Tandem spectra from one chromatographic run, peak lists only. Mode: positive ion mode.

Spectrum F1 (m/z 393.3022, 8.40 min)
291.1946/999  149.0944/736  222.1590/639  250.1955/578  177.1238/506  391.2791/485  359.2993/320  325.2707/315  292.2046/287  376.2876/287

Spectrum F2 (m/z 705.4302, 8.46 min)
365.2644/999  263.1642/304  366.2674/280  307.2234/230  226.9520/177  703.4135/168  347.2543/157  264.1673/129  315.0925/129  435.2827/129

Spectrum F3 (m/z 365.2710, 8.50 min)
263.1634/999  365.2668/652  264.1658/177  149.0932/81  347.2577/74  222.1585/53  251.1640/44  363.2904/34  193.1184/32

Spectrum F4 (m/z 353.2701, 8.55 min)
353.2662/999  351.2816/342  214.9218/226  278.1681/187  151.1187/180  190.9144/171  218.8967/164  251.2436/164  184.1900/161  190.1726/161

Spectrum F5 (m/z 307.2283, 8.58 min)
305.1545/999  207.2186/880  301.1029/820  158.0223/730  284.1487/730  303.1025/730  179.1440/671  305.2374/656  121.1023/641  185.0771/626

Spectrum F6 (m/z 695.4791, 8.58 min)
355.2281/999  365.2670/985  695.4708/564  235.1311/440  366.2672/348  361.2365/248  263.1597/118  356.2293/96  650.4208/83  407.2729/78

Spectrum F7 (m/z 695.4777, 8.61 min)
355.2274/999  365.2661/901  695.4706/862  235.1320/556  519.3612/381  361.2305/361  366.2695/344  363.2852/265  362.2414/251  507.3640/232

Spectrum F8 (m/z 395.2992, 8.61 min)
305.2112/999  355.2262/617  137.0604/335  277.2165/300  306.2138/296  213.1283/268  149.1386/257  352.7198/207  218.1438/185  122.0704/182

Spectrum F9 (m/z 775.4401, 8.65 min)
399.2110/999  400.2146/200  402.2109/100  401.2101/86  355.2286/44  265.0712/43  435.2897/37  383.7386/35  300.1334/33  241.0799/32

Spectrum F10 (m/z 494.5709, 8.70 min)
494.5647/999  226.9545/143  167.0322/121  492.3394/117  439.8105/115  488.8110/109  227.1181/107  268.1583/107  450.2107/107  401.6676/103

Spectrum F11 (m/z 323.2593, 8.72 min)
323.2555/999  227.1148/96  243.9899/85  307.2575/80  197.0853/76  123.1192/73  279.2279/73  248.0828/72  281.1703/72  281.2571/71

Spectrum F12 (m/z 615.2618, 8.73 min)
539.2393/999  615.2545/590  540.2411/371  422.8459/150  317.2141/117  217.0688/115  250.1342/115  145.0995/104  537.9211/102  222.0856/100

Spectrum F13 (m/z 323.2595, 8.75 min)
323.2559/999  279.2294/39  239.2372/33  265.2580/32  137.1334/27  321.2391/24  295.1881/18  266.1474/16  146.8332/15  165.0852/15

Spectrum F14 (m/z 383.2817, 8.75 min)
381.2371/999  381.3090/670  160.1360/340  269.2215/294  329.1069/294  235.1485/279  363.3083/279  332.2268/274  180.9948/269  271.2418/269

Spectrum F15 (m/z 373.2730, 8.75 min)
373.2676/999  295.1881/90  371.1736/83  244.1422/71  331.2131/71  371.2606/71  212.1411/67  187.0753/65  157.0928/61  290.1724/61

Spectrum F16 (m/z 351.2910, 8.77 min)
351.2884/999  333.2768/85  349.2712/44  335.3001/27  348.2566/19  311.1991/19  349.1847/18  311.2921/18  305.2117/17  334.2797/17

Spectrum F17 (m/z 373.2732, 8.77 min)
373.2698/999  371.2569/128  315.0981/51  142.0873/43  284.0349/41  307.2196/40  151.0063/39  271.0893/39  263.1688/38  354.3140/36

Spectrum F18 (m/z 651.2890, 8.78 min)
651.2808/999  591.2612/288  649.4340/268  593.2753/260  487.2689/121  533.2518/104  460.2142/92  323.2581/91  592.2675/89  285.2404/82

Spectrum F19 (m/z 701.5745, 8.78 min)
373.2686/999  374.2709/286  375.2803/87  291.1705/71  386.0302/69  699.4559/69  351.2205/67  475.3252/67  533.7889/64  686.4417/63

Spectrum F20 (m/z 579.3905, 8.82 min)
579.3865/999  509.2495/170  517.3851/164  577.3636/146  497.2190/131  467.3641/106  518.3836/99  577.4053/99  441.2478/93  344.6990/80

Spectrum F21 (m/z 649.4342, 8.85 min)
649.4253/999  491.3278/307  647.4103/292  547.3304/244  447.2349/192  313.2039/188  593.2767/172  533.2623/163  295.1922/160  397.2206/154

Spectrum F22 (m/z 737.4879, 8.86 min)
737.4822/999  735.4687/405  734.4502/216  447.2298/191  495.1410/185  225.0774/168  407.3128/161  477.1231/155  479.3045/155  373.2667/153

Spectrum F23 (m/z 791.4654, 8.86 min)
787.4881/999  708.3831/902  789.4619/897  575.3444/746  573.3879/602  407.3125/590  537.3370/578  179.0697/572  449.2859/536  515.3475/530

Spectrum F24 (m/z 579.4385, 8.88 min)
301.2118/999  579.4338/945  302.2145/222  576.3552/182  407.2170/133  334.0910/127  408.2260/98  577.3588/95  522.2971/81  351.1509/65

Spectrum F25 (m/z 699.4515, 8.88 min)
699.4423/999  301.2149/432  696.4729/213  653.4022/209  695.4636/152  373.2699/146  335.1818/140  295.1512/136  311.1403/127  462.2969/126

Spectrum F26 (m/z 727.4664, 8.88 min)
727.4604/999  519.3668/326  725.4391/317  301.2058/256  507.3608/205  520.3617/160  579.3820/140  723.4498/140  563.3945/136  635.3925/120

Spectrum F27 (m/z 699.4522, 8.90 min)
699.4440/999  696.4689/117  697.4129/114  695.4641/106  681.4310/105  301.2104/98  543.3276/90  267.1237/89  635.3948/82  574.3421/81

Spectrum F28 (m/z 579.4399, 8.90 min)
579.4356/999  301.2116/973  302.2138/294  577.3622/167  576.3407/160  309.1469/114  517.3873/112  522.2909/110  350.1544/101  408.2184/101

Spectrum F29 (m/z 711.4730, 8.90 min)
711.4651/999  709.4495/556  519.3627/343  708.4264/180  707.4224/172  301.2116/167  520.3697/154  507.3626/144  313.2755/130  563.3994/101

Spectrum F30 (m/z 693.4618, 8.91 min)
693.4532/999  691.4343/341  407.2741/228  561.3702/139  435.2866/127  618.4013/109  221.0846/102  421.2965/94  381.1836/93  507.3656/86

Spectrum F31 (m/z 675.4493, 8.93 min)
675.4415/999  673.4227/553  295.1566/331  367.2007/301  351.2870/260  211.0626/250  433.2709/242  589.3776/240  249.1453/224  475.2683/173

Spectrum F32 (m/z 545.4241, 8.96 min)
545.4202/999  543.5667/94  351.2454/84  367.0864/81  141.0499/67  217.1540/67  95.0901/64  269.1662/62  253.2447/61  435.1351/60

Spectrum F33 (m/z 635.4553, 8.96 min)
635.4501/999  633.4186/240  421.2578/200  323.2556/162  349.2416/157  491.3389/122  632.4199/90  211.0592/73  416.2376/67  337.1617/63

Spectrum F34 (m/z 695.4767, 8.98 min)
693.4518/999  695.4667/929  369.2431/398  649.4312/247  371.2573/223  369.1971/203  211.0573/160  370.2614/158  519.3647/156  527.2866/155

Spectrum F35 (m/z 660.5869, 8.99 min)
335.2917/999  351.2864/447  336.2960/134  352.2913/67  496.9381/35

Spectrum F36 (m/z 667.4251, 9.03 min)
667.4203/999  491.3235/250  665.4166/248  479.3326/239  335.2899/230  336.2979/206  339.2702/201  383.3340/199  295.1949/168  313.2739/163

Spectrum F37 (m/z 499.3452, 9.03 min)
499.3383/999  109.0667/105  270.3109/63  297.1448/60  497.5814/60  121.0632/59  215.0682/59  207.1331/58  480.3488/58  496.2448/58

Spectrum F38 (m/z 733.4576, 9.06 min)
731.4345/999  575.3516/801  463.3035/732  699.4384/664  317.1342/616  687.4064/616  688.4026/589  502.3180/575  715.4406/568  313.2717/540

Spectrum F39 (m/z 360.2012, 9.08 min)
360.1967/999  207.1071/92  240.7366/90  152.1237/89  313.2107/89  251.1334/84  176.1385/81  183.1195/81  159.1120/80  162.0182/80

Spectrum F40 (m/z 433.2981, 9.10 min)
433.2925/999  349.2701/156  431.1962/70  391.2031/46  363.2982/43  359.3445/43  431.3432/40  397.3055/39  279.1861/37  335.2907/37

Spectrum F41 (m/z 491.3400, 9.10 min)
491.3363/999  488.3374/142  449.2903/129  489.3257/120  209.0565/110  188.0815/106  331.2883/102  242.2820/101  400.7028/97  348.2890/95

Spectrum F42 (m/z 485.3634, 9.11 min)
483.3638/999  482.5471/709  159.1203/580  145.1884/559  175.1124/559  308.2003/548  329.2049/526  357.2385/526  385.2405/516  415.2781/516

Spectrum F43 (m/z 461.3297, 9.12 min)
461.3228/999  432.2975/141  443.3134/55  427.3594/41  391.2209/40  459.3031/40  295.1992/38  313.2006/36  351.2862/32  417.2777/32

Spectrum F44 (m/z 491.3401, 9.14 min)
451.3176/999  470.3255/494  463.3329/448  489.3945/408  157.1053/350  179.0559/333  421.7904/327  433.2972/322  168.1115/316  220.1056/316

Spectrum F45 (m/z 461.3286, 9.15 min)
461.3219/999  432.2982/466  417.2676/238  443.3123/112  445.3270/103  459.3424/96  145.1090/84  459.3891/80  444.3179/78  235.2125/74

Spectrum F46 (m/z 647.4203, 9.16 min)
447.2333/999  549.3348/873  531.3294/552  335.1509/488  647.4110/419  263.1206/362  435.2358/321  322.1394/319  645.4484/308  279.1201/272

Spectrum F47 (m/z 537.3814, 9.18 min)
537.3764/999  279.1599/152  535.3433/124  535.2650/110  151.0818/101  426.1551/100  535.3107/100  207.1353/94  493.3464/94  257.2586/91

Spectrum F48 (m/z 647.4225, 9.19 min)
447.2350/999  531.3296/312  549.3359/243  448.2396/171  211.0583/143  335.1447/140  435.2334/116  545.3674/101  615.4167/98  647.4175/96

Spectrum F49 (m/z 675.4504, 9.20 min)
675.4423/999  395.2060/248  447.2379/244  545.3084/210  672.4256/208  631.4106/205  235.1334/182  407.2747/180  407.1979/173  489.3257/167

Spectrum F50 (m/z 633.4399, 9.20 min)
633.4316/999  291.1979/163  491.3372/150  313.2812/148  267.1195/117  433.2508/109  631.4130/108  139.0336/107  347.2156/106  198.0413/103

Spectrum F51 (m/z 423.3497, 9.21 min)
423.3445/999  421.3304/336  314.1933/231  370.2481/202  173.1310/177  407.3757/155  255.2078/148  421.2415/134  204.9328/122  383.7900/117

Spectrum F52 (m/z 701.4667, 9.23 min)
701.4589/999  699.4392/433  613.3719/255  313.2711/204  463.2717/167  247.1308/165  683.4506/156  655.4088/154  614.3755/150  503.2981/148

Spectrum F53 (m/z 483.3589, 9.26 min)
481.3213/999  239.2533/637  183.2081/548  452.8101/529  125.0943/500  347.9248/500  480.8082/500  301.2238/490  325.1939/490  438.3212/490

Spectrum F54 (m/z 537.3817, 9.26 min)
535.3614/999  460.8475/448  312.2917/442  345.0017/421  496.3228/415  519.3286/415  250.0776/394  383.2972/381  535.3298/374  303.1719/360

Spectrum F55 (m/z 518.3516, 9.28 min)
518.3453/999  221.0670/217  421.3229/208  422.3291/182  500.3297/179  276.0883/176  148.0370/144  253.0598/136  515.3837/130  477.2928/94

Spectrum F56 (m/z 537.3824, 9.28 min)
537.3758/999  535.3219/184  535.3571/70  313.2749/63  519.3696/63  335.2525/60  311.0515/52  158.9696/51  240.7334/49  517.3848/49

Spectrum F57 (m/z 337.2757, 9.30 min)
337.2714/999  277.2502/310  335.2933/121  233.1913/105  320.2705/99  335.2573/99  278.2557/98  319.2608/93  170.0530/82  179.0004/80

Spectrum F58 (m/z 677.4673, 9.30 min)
677.4610/999  675.4523/340  211.0625/136  281.1341/115  503.2758/109  313.2763/99  337.2693/93  589.3718/93  657.4316/88  252.0217/87

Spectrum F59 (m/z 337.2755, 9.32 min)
337.2711/999  335.2947/136  277.2486/93  121.1002/45  319.2550/35  96.0921/33  191.1881/33  313.2065/33  276.2415/32  142.0472/31

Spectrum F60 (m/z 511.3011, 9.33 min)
511.2955/999  275.1175/107  277.1173/49  239.1303/47  508.5841/46  508.3367/43  465.2958/43  240.1320/42  139.0364/37  154.0645/37

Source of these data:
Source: Cyanobacteria
Instrument: maXis
Preparation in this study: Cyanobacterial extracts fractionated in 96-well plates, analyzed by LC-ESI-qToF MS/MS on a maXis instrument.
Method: LC-ESI-qToF MS/MS, maXis
Data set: Cyanobacteria
